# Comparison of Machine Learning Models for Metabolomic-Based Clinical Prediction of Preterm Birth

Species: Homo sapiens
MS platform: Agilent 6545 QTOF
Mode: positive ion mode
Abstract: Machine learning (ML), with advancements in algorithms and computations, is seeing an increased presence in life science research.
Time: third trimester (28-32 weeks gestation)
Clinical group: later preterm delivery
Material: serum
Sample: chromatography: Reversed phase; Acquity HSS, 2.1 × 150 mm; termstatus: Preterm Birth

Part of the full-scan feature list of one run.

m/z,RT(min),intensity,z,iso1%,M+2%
460.268,13.94,2.8e2,-,-,-
145.985,13.95,3.3e2,-,-,-
117.959,13.98,2.9e2,-,-,-
185.989,13.99,2.9e2,-,-,-
254.247,14.04,3.8e2,-,-,-
163.965,14.04,3.0e2,-,-,-
226.217,14.05,2.8e2,-,-,-
460.268,14.05,4.7e2,-,-,-
708.509,14.07,4.6e2,-,-,-
341.197,14.07,4.0e2,-,-,-
519.401,14.07,8.7e2,-,-,-
384.220,14.07,3.7e2,-,-,-
388.211,14.07,3.4e2,-,-,-
382.224,14.08,9.3e2,-,-,-
617.474,14.08,5.9e2,-,-,-
542.476,14.08,5.2e2,-,-,-
274.273,14.08,5.5e2,-,-,-
426.249,14.09,2.8e2,-,-,-
84.945,14.10,2.4e2,-,-,-
188.979,14.13,3.5e2,-,-,-
80.940,14.13,3.3e2,-,-,-
430.913,14.14,3.6e2,-,-,-
77.940,14.14,3.0e2,-,-,-
90.976,14.19,3.0e2,-,-,-
84.945,14.20,2.9e2,-,-,-
617.473,14.21,3.0e2,-,-,-
203.931,14.22,3.2e2,-,-,-
201.976,14.23,3.3e2,-,-,-
245.880,14.23,3.0e2,-,-,-
269.208,14.23,2.8e2,-,-,-
102.956,14.24,3.1e2,-,-,-
337.104,14.25,3.0e2,-,-,-
523.599,14.26,5.9e2,-,-,-
119.975,14.27,2.8e2,-,-,-
201.976,14.27,2.8e2,-,-,-
102.956,14.29,2.4e2,-,-,-
77.940,14.32,3.1e2,-,-,-
240.232,14.32,2.7e2,-,-,-
311.145,14.33,2.7e2,-,-,-
119.974,14.36,3.1e2,-,-,-
101.964,14.37,3.3e2,-,-,-
437.191,14.37,2.6e2,-,-,-
298.345,14.37,2.6e2,-,-,-
130.159,14.37,4.2e2,-,-,-
188.978,14.37,3.6e2,-,-,-
80.940,14.37,3.5e2,-,-,-
118.085,14.38,2.7e2,-,-,-
436.341,14.40,6.3e2,-,-,-
430.912,14.40,3.6e2,-,-,-
414.269,14.41,3.9e2,-,-,-
337.105,14.42,3.1e2,-,-,-
460.269,14.45,3.0e2,-,-,-
95.951,14.46,2.4e2,-,-,-
393.296,14.46,1.1e3,-,-,-
101.964,14.47,2.8e2,-,-,-
269.207,14.47,3.0e2,-,-,-
119.974,14.48,3.1e2,-,-,-
416.372,14.48,2.3e2,-,-,-
294.938,14.49,3.4e2,-,-,-
203.931,14.49,3.2e2,-,-,-
123.964,14.50,3.3e2,-,-,-
90.976,14.51,3.3e2,-,-,-
188.979,14.51,3.0e2,-,-,-
337.105,14.51,2.4e2,-,-,-
180.138,14.52,4.2e2,-,-,-
101.071,14.52,2.2e2,-,-,-
80.940,14.53,3.3e2,-,-,-
203.931,14.53,2.8e2,-,-,-
586.272,14.54,4.1e2,-,-,-
226.217,14.55,3.7e2,-,-,-
240.232,14.55,2.4e2,-,-,-
585.269,14.56,1.0e3,-,-,-
460.268,14.56,2.6e2,-,-,-
629.232,14.56,2.5e2,-,-,-
282.278,14.60,3.2e2,-,-,-
226.217,14.62,2.7e2,-,-,-
708.509,14.64,3.0e2,-,-,-
254.247,14.65,3.7e2,-,-,-
460.269,14.65,3.5e2,-,-,-
244.885,14.66,2.9e2,-,-,-
388.211,14.66,2.7e2,-,-,-
274.273,14.67,3.9e2,-,-,-
620.492,14.68,3.4e2,-,-,-
261.894,14.69,3.3e2,-,-,-
80.939,14.69,3.3e2,-,-,-
145.985,14.70,3.9e2,-,-,-
95.951,14.72,4.7e2,-,-,-
138.980,14.72,3.1e2,-,-,-
163.965,14.72,5.9e2,-,-,-
151.941,14.72,3.6e2,-,-,-
226.217,14.72,2.7e2,-,-,-
147.952,14.73,5.3e2,-,-,-
118.086,14.73,4.0e2,-,-,-
70.991,14.73,3.9e2,-,-,-
178.959,14.73,3.8e2,-,-,-
185.989,14.73,7.7e2,-,-,-
92.005,14.73,6.4e2,-,-,-
84.945,14.73,6.2e2,-,-,-
244.885,14.73,4.5e2,-,-,-
112.018,14.73,4.2e2,-,-,-
